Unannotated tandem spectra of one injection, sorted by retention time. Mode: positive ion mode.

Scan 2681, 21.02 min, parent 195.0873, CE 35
Mass | I(rel)
89.0405 | 99
132.9845 | 109
138.0555 | 999
151.1015 | 66
176.8887 | 636

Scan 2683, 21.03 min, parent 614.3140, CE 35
Mass | I(rel)
367.2722 | 127
481.7111 | 172
514.1160 | 203
540.6490 | 109
561.5409 | 93
573.3600 | 115
591.6454 | 259
595.9041 | 999
596.5770 | 269
602.3054 | 149

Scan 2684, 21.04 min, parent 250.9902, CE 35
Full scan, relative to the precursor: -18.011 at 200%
Mass | I(rel)
136.0342 | 94
174.9309 | 363
180.0421 | 120
181.1027 | 86
192.8297 | 76
208.9415 | 356
209.9853 | 571
228.0007 | 128
233.1151 | 999
234.9521 | 283

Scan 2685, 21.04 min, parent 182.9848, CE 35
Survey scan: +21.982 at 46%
Mass | I(rel)
141.8676 | 999

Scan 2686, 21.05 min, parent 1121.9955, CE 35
Mass | I(rel)
666.3435 | 48
677.6243 | 65
767.0555 | 34
778.1132 | 238
790.3139 | 46
878.1628 | 190
879.0994 | 71
890.0177 | 367
990.0920 | 999
991.3181 | 189

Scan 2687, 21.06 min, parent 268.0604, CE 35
Mass | I(rel)
212.1189 | 999
226.9238 | 136
249.9093 | 177
252.1764 | 99

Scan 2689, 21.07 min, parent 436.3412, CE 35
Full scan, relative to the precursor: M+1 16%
Mass | I(rel)
148.9370 | 45
391.0124 | 999
417.9507 | 37

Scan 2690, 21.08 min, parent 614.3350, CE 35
Mass | I(rel)
282.9507 | 182
526.2242 | 681
555.4066 | 490
567.4753 | 140
579.0075 | 208
589.0675 | 252
595.8784 | 999
596.8065 | 771
598.9457 | 290
608.0493 | 535

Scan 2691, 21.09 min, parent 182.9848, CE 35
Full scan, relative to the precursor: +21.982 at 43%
Mass | I(rel)
141.8836 | 999
164.9787 | 30

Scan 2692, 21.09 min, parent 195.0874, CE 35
Mass | I(rel)
89.0183 | 70
133.0439 | 80
138.1009 | 999
151.1167 | 64
176.9022 | 490

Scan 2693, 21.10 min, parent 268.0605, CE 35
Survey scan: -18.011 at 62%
Mass | I(rel)
212.0900 | 999
224.1431 | 32
226.9466 | 99
249.3079 | 89
249.9978 | 194
252.1569 | 56

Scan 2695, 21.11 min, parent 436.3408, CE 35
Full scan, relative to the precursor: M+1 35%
Mass | I(rel)
391.0099 | 999
417.9522 | 35

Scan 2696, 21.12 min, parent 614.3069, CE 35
Mass | I(rel)
543.2343 | 268
570.2930 | 538
572.4890 | 163
575.9869 | 316
578.8714 | 283
590.8365 | 305
595.7643 | 999
597.2902 | 427
599.0104 | 262
605.8539 | 595

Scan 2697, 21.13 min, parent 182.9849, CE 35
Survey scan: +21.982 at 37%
Mass | I(rel)
141.8593 | 999

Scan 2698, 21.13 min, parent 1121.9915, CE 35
Mass | I(rel)
666.3625 | 52
678.0986 | 88
765.9438 | 54
767.8384 | 104
778.1318 | 237
858.3322 | 173
878.0818 | 381
879.2090 | 100
890.1493 | 399
990.2427 | 999

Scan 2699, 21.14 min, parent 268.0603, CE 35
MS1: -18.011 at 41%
Mass | I(rel)
212.0201 | 999
226.7493 | 76
249.9905 | 139
252.1714 | 68

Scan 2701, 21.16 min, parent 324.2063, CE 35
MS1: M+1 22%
Mass | I(rel)
212.0960 | 37
268.1298 | 999

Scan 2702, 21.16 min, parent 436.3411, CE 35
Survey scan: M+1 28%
Mass | I(rel)
148.8232 | 64
391.2451 | 999
417.9608 | 108

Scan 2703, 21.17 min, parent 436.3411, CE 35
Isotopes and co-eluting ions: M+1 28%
Mass | I(rel)
148.8990 | 45
150.1566 | 36
315.2349 | 33
390.8247 | 118
392.0462 | 999
395.8842 | 228
396.9243 | 51
400.9887 | 70
409.1713 | 89
419.2318 | 107

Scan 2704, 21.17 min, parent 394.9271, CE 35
Mass | I(rel)
134.9941 | 122
174.9950 | 287
247.0457 | 118
259.0330 | 219
271.1046 | 115
278.2602 | 149
353.9115 | 999
366.7315 | 240
377.1381 | 296
386.2058 | 137

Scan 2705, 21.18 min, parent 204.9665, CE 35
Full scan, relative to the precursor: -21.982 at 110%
Mass | I(rel)
121.0964 | 110
149.1148 | 306
158.9847 | 999
161.0365 | 250
176.9632 | 452
181.0278 | 168
182.0485 | 195
186.9743 | 638
189.0058 | 175
190.0199 | 566

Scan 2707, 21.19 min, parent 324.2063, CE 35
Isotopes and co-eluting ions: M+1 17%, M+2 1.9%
Mass | I(rel)
268.1736 | 999

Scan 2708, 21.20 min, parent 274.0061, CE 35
Mass | I(rel)
110.1255 | 64
142.9034 | 103
163.0314 | 187
203.2490 | 114
207.1806 | 53
227.8806 | 97
232.9490 | 999
250.8826 | 277
255.2706 | 437
255.9904 | 575

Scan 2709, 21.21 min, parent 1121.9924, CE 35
Mass | I(rel)
666.1627 | 67
766.2893 | 85
778.0480 | 122
878.1776 | 273
879.0776 | 77
890.2361 | 239
970.0934 | 71
990.2251 | 999
991.2383 | 87
1113.7373 | 54

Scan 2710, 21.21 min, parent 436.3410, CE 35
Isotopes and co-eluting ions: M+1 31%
Mass | I(rel)
151.1675 | 82
261.8438 | 52
380.1909 | 87
384.1337 | 93
391.0184 | 420
392.0504 | 999
396.2049 | 71
404.2634 | 61
417.7549 | 80
418.9792 | 604

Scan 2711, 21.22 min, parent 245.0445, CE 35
Mass | I(rel)
122.9308 | 83
154.9895 | 223
159.0103 | 136
187.1761 | 316
201.0465 | 106
202.9754 | 84
204.0409 | 323
217.0865 | 251
226.9452 | 999
229.1443 | 80

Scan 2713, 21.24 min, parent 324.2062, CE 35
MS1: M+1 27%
Mass | I(rel)
268.1852 | 999

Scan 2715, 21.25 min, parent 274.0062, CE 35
Mass | I(rel)
175.1441 | 125
191.2047 | 174
201.2314 | 132
203.1883 | 266
217.1608 | 92
232.8015 | 653
241.9280 | 112
250.9633 | 282
255.1885 | 999
256.0578 | 434

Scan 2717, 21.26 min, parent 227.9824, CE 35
Mass | I(rel)
186.9460 | 999
209.8934 | 86
211.9884 | 37

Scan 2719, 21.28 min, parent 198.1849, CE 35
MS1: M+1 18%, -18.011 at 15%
Mass | I(rel)
69.0134 | 499
81.0363 | 468
83.1023 | 999
92.8833 | 401
94.9738 | 371
97.0268 | 947
107.0442 | 588
110.9725 | 364
114.0546 | 398
121.0745 | 490

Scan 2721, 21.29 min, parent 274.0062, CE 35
Mass | I(rel)
131.0617 | 68
182.0280 | 92
189.1173 | 145
202.1655 | 83
230.0564 | 127
232.9622 | 744
239.1559 | 118
250.9572 | 70
255.8070 | 999
257.1712 | 109

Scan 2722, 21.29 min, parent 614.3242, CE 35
Mass | I(rel)
553.2246 | 312
568.9271 | 391
572.8152 | 333
575.6213 | 158
593.4158 | 525
594.0421 | 147
595.5577 | 613
596.8965 | 315
604.7308 | 173
605.8558 | 999

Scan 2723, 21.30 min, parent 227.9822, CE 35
Mass | I(rel)
186.9629 | 999
210.0648 | 141
212.0769 | 45

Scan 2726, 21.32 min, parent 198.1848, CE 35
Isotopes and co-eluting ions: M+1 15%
Mass | I(rel)
68.9279 | 448
81.0493 | 519
83.0069 | 999
92.9994 | 425
95.0086 | 497
97.0389 | 806
100.0265 | 374
106.9668 | 601
111.0011 | 318
120.9774 | 561

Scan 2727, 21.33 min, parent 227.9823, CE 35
Mass | I(rel)
186.8657 | 999
209.9933 | 62
211.7674 | 32

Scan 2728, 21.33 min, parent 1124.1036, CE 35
Mass | I(rel)
534.0496 | 231
778.9592 | 322
780.2010 | 222
990.4030 | 206
991.3085 | 999
992.1656 | 299

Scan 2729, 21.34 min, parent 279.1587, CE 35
Mass | I(rel)
148.9638 | 560
167.0064 | 389
201.0580 | 105
204.9370 | 999
209.1447 | 41
233.1899 | 47
235.0443 | 65
238.0079 | 801
243.2949 | 52
260.8811 | 467

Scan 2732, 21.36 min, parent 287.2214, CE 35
Mass | I(rel)
124.8320 | 107
163.0982 | 58
187.0976 | 51
199.1156 | 275
223.0030 | 140
225.0383 | 237
243.1937 | 51
245.9949 | 64
269.0228 | 999
271.0244 | 207

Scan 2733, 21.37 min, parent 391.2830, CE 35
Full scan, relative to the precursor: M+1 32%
Mass | I(rel)
149.0310 | 999
150.0647 | 91
280.1574 | 166
345.9634 | 128
347.1781 | 242
350.8108 | 235
368.6789 | 96
373.8515 | 124
374.8723 | 126
379.8763 | 172

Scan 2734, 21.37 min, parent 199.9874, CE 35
Mass | I(rel)
111.1337 | 32
158.8371 | 999
182.0112 | 61

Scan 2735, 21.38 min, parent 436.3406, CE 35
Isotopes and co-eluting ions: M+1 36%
Mass | I(rel)
149.0618 | 32
353.3890 | 38
390.9412 | 146
392.0591 | 999
393.7193 | 47
395.8113 | 76
411.1299 | 37
419.1429 | 199
421.4174 | 42
428.3843 | 124

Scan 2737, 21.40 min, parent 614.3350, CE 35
Mass | I(rel)
355.0359 | 457
524.9454 | 345
533.3586 | 367
568.8754 | 211
572.8760 | 333
584.7227 | 322
585.8927 | 490
595.9783 | 663
596.9899 | 350
605.8239 | 999

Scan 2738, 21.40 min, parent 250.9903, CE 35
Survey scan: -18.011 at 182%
Mass | I(rel)
116.8539 | 213
136.0923 | 204
175.0260 | 268
180.0342 | 191
207.1408 | 96
208.9982 | 380
209.9982 | 411
226.9948 | 140
232.9557 | 999
234.9517 | 221

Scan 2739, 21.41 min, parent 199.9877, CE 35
Mass | I(rel)
111.0743 | 48
112.0794 | 32
158.8797 | 999
182.0793 | 48

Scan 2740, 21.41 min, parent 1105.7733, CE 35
Mass | I(rel)
1025.4604 | 999

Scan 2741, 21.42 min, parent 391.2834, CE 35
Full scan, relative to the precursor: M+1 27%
Mass | I(rel)
148.9894 | 999
149.9438 | 456
166.9461 | 268
168.0498 | 131
278.9494 | 378
280.0345 | 390
347.4249 | 170
348.0737 | 112
350.7831 | 470
373.8589 | 181

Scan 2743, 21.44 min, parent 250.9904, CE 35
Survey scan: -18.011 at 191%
Mass | I(rel)
116.9005 | 156
175.0852 | 268
181.2297 | 53
193.1187 | 82
208.9384 | 318
209.9568 | 307
227.9412 | 61
232.8989 | 999
234.0765 | 58
234.9574 | 190

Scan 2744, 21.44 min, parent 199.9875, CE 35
Mass | I(rel)
97.1058 | 30
158.9430 | 999
182.0516 | 66

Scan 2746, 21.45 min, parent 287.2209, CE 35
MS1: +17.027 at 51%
Mass | I(rel)
149.1098 | 111
199.2270 | 115
225.1215 | 304
243.1782 | 144
245.1201 | 291
245.9722 | 479
268.3281 | 251
268.9866 | 999
270.0655 | 124
270.8019 | 186

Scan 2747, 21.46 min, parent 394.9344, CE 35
Mass | I(rel)
151.1083 | 85
264.2201 | 94
282.9518 | 391
322.7389 | 238
348.7495 | 245
353.0401 | 999
354.0916 | 850
367.0212 | 327
375.8720 | 106
376.7762 | 405

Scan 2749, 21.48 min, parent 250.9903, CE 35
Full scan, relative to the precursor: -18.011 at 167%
Mass | I(rel)
117.0129 | 149
175.0131 | 225
180.2091 | 82
208.9842 | 415
209.9351 | 502
223.0349 | 67
226.9795 | 92
227.9019 | 106
232.9554 | 999
234.9488 | 215

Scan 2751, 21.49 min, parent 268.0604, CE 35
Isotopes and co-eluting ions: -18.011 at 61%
Mass | I(rel)
212.0733 | 999
227.0027 | 169
249.9324 | 217
252.0104 | 33
253.1161 | 56

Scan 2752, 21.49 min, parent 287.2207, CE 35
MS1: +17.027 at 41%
Mass | I(rel)
125.0689 | 133
160.9438 | 99
198.9093 | 122
223.0616 | 181
225.0397 | 302
245.9635 | 292
251.2944 | 87
268.8371 | 999
270.1213 | 184
271.0941 | 284

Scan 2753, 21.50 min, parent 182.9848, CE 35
Mass | I(rel)
141.9341 | 999

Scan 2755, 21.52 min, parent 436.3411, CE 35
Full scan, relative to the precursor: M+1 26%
Mass | I(rel)
148.9891 | 32
390.4378 | 176
391.1480 | 999
417.8166 | 36

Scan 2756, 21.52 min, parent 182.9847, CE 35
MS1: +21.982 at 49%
Mass | I(rel)
141.8762 | 999

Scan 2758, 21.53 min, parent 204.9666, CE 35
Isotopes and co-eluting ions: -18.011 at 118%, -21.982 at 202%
Mass | I(rel)
135.0786 | 164
149.0021 | 373
158.9423 | 886
160.9825 | 168
163.0228 | 281
163.9500 | 999
177.0495 | 243
181.9740 | 353
187.0388 | 611
190.0941 | 448

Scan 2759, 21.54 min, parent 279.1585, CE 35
Mass | I(rel)
148.9449 | 349
167.0112 | 308
204.8515 | 999
221.1603 | 52
233.0659 | 39
237.7851 | 691
251.1206 | 42
254.9870 | 49
255.8121 | 34
261.0236 | 407

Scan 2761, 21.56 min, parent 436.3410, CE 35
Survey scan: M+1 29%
Mass | I(rel)
148.9227 | 42
391.2114 | 999
395.1858 | 46
418.1010 | 81

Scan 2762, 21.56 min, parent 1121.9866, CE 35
Mass | I(rel)
554.7062 | 69
766.0079 | 82
777.9816 | 68
878.0493 | 251
879.0342 | 151
890.1620 | 324
890.9639 | 85
970.1202 | 66
990.1219 | 999
991.1709 | 211

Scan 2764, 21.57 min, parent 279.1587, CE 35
Mass | I(rel)
122.9692 | 31
130.9969 | 31
149.0642 | 357
166.8719 | 381
204.9815 | 999
223.0304 | 57
232.9883 | 38
235.0694 | 50
236.2244 | 33
260.9297 | 315

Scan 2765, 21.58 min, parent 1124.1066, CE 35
Mass | I(rel)
667.2171 | 472
767.2112 | 388
890.2328 | 488
891.2582 | 999
992.2615 | 616

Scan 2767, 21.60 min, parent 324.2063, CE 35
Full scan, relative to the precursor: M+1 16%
Mass | I(rel)
212.1039 | 36
268.1759 | 999

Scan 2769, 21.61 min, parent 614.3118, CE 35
Mass | I(rel)
484.6653 | 993
528.6972 | 307
568.6755 | 400
570.1873 | 682
573.2820 | 637
577.9713 | 999
592.3292 | 410
595.8605 | 583
596.7995 | 770
605.1572 | 371

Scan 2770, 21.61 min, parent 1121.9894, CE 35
Mass | I(rel)
677.9208 | 44
766.1600 | 70
778.0174 | 111
790.0604 | 67
858.2759 | 76
878.2799 | 128
879.2782 | 58
890.1345 | 287
990.1370 | 999
991.0918 | 126

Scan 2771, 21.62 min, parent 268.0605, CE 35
Mass | I(rel)
212.0322 | 999
226.9478 | 108
249.9090 | 171
252.1774 | 62

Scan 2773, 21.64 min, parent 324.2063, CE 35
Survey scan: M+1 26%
Mass | I(rel)
268.1609 | 999

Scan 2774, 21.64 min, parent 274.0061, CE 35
Mass | I(rel)
145.9495 | 107
149.0866 | 150
163.1800 | 111
174.1657 | 143
213.0433 | 140
218.1311 | 186
231.0663 | 173
233.0097 | 999
255.2708 | 518
256.1966 | 989

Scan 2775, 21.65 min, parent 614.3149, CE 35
Mass | I(rel)
509.7993 | 187
546.4918 | 393
567.7711 | 201
572.7874 | 999
589.6977 | 181
590.7535 | 182
594.1882 | 289
596.1822 | 302
597.1010 | 234
607.9898 | 228

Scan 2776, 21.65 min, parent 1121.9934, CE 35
Mass | I(rel)
778.1186 | 118
779.1038 | 51
790.2866 | 34
858.1766 | 69
878.1571 | 198
879.0787 | 54
890.1925 | 389
969.8842 | 48
990.1843 | 999
991.1460 | 109

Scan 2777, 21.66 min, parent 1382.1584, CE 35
Mass | I(rel)
1234.5676 | 999

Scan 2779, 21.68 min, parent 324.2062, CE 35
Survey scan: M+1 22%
Mass | I(rel)
212.1500 | 34
268.1509 | 999

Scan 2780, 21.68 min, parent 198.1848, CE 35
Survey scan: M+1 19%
Mass | I(rel)
69.0539 | 403
81.0689 | 417
82.9335 | 959
93.0631 | 496
94.9833 | 410
96.9160 | 999
100.0624 | 288
107.0213 | 645
111.0747 | 346
121.0621 | 579

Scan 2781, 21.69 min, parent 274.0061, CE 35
Mass | I(rel)
107.0243 | 88
123.0394 | 97
174.9193 | 203
203.1538 | 145
204.1655 | 78
230.0451 | 205
232.2266 | 71
232.9934 | 619
246.0316 | 362
256.1186 | 999

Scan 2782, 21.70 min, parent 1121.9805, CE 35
Mass | I(rel)
665.9457 | 93
738.3191 | 52
766.1478 | 63
778.0446 | 133
878.1655 | 185
879.1406 | 130
890.2194 | 436
890.9098 | 60
970.0167 | 53
990.2225 | 999

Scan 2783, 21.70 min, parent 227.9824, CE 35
Mass | I(rel)
186.9467 | 999
209.9149 | 68

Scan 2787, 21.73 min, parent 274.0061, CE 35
Mass | I(rel)
122.0884 | 54
143.0151 | 109
190.0127 | 70
199.8053 | 84
203.0800 | 167
215.0368 | 91
218.0329 | 56
232.9674 | 550
255.8062 | 999
264.9903 | 95

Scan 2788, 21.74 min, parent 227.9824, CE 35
Mass | I(rel)
171.0363 | 38
186.9254 | 999
210.0458 | 54
212.0194 | 32

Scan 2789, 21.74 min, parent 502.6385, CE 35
Mass | I(rel)
280.9883 | 999
364.2017 | 417
382.2853 | 364
420.9712 | 507
461.7448 | 374
474.4448 | 482
475.5251 | 612
482.1203 | 495
483.8886 | 286
493.9113 | 181

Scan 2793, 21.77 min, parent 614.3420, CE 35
Mass | I(rel)
523.5692 | 180
555.7264 | 726
572.6813 | 690
573.3732 | 686
577.9564 | 687
586.7997 | 260
587.7411 | 261
595.0640 | 999
595.9854 | 562

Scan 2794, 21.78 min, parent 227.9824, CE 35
Mass | I(rel)
186.8456 | 999
200.0447 | 36
210.0115 | 101

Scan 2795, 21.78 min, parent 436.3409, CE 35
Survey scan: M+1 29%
Mass | I(rel)
283.0489 | 42
373.8177 | 42
376.4140 | 35
390.8772 | 223
392.1217 | 999
395.7848 | 102
409.9560 | 33
416.8993 | 38
418.8018 | 204

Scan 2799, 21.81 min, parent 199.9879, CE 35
Mass | I(rel)
111.0024 | 43
112.1129 | 33
158.8549 | 999
181.8813 | 99

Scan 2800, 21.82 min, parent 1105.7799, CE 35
Mass | I(rel)
1105.3635 | 999

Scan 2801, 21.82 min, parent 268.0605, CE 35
Mass | I(rel)
212.1563 | 999
226.8801 | 114
250.0675 | 209
252.1452 | 56

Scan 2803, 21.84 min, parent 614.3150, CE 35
Mass | I(rel)
316.1891 | 202
367.2885 | 321
513.3386 | 169
527.9130 | 170
565.6374 | 152
568.5786 | 521
573.9442 | 170
575.7184 | 385
583.9129 | 265
605.9868 | 999

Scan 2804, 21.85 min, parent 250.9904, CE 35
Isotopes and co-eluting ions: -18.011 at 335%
Mass | I(rel)
135.9488 | 92
174.1567 | 128
174.9986 | 239
208.9466 | 257
209.9599 | 268
223.0450 | 114
226.7699 | 87
227.8026 | 196
233.0007 | 999
234.9744 | 86

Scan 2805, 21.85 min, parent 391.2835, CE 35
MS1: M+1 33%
Mass | I(rel)
149.0074 | 999
149.9520 | 432
166.8827 | 168
260.2021 | 275
279.1301 | 160
280.1241 | 440
351.0175 | 321
355.9911 | 176
373.8287 | 558
374.9484 | 302

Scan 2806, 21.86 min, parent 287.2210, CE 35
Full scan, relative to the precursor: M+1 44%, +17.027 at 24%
Mass | I(rel)
124.9698 | 168
149.1695 | 150
150.8522 | 210
199.2076 | 344
223.1527 | 377
225.0826 | 355
247.0309 | 180
269.1670 | 999
271.0257 | 758
272.1094 | 143

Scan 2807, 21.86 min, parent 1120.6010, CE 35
Mass | I(rel)
666.2209 | 678
746.2939 | 722
890.1060 | 520
990.3021 | 999

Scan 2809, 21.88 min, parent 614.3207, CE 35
Mass | I(rel)
352.2192 | 287
404.3277 | 302
411.0677 | 281
568.9665 | 243
570.6569 | 256
572.9343 | 488
575.6712 | 355
590.3325 | 182
595.8078 | 999
604.3200 | 950

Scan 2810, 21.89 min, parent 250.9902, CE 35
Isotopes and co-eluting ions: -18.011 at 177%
Mass | I(rel)
136.0595 | 147
174.0977 | 94
174.9953 | 340
179.9999 | 93
181.0882 | 84
208.9937 | 354
209.9761 | 385
227.0231 | 90
232.9671 | 999
234.9952 | 193

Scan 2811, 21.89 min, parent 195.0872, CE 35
Mass | I(rel)
89.0131 | 116
110.0856 | 39
133.0966 | 116
138.1220 | 999
150.9952 | 57
153.8852 | 32
176.9848 | 534

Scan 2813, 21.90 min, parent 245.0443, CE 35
Mass | I(rel)
119.0467 | 121
126.8882 | 122
134.9905 | 139
175.1075 | 144
184.9096 | 156
199.2124 | 228
201.0197 | 125
203.9440 | 550
217.1732 | 264
227.1783 | 999

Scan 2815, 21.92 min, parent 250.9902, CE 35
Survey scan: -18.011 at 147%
Mass | I(rel)
116.9993 | 208
136.1206 | 143
173.9241 | 89
174.8849 | 423
208.8417 | 442
209.9881 | 432
227.0367 | 101
227.9276 | 100
233.0600 | 999
235.0251 | 216

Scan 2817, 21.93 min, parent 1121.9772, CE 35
Mass | I(rel)
758.2002 | 58
766.2117 | 60
778.1672 | 170
790.2239 | 73
858.1057 | 67
878.1180 | 265
890.1233 | 310
891.2235 | 106
990.2198 | 999
991.2742 | 152

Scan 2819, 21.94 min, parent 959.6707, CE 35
Mass | I(rel)
844.2406 | 710
913.5561 | 192
941.6396 | 999
942.6802 | 694

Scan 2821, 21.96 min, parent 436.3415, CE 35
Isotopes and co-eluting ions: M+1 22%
Mass | I(rel)
149.0287 | 30
279.0926 | 41
390.9233 | 999
418.2652 | 35

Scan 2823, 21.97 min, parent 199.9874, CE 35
Mass | I(rel)
96.9531 | 43
158.8979 | 999
182.0139 | 50

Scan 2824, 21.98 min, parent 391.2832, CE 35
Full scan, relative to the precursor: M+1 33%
Mass | I(rel)
148.9261 | 999
150.0345 | 451
167.0459 | 231
280.0151 | 291
287.0039 | 125
303.6826 | 50
346.2972 | 166
364.8842 | 46
374.0470 | 432
375.3467 | 156

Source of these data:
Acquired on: LTQ-FT (Thermo Fisher Scientific)
Run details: blank injection
Data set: LC-MS analysis of parsley
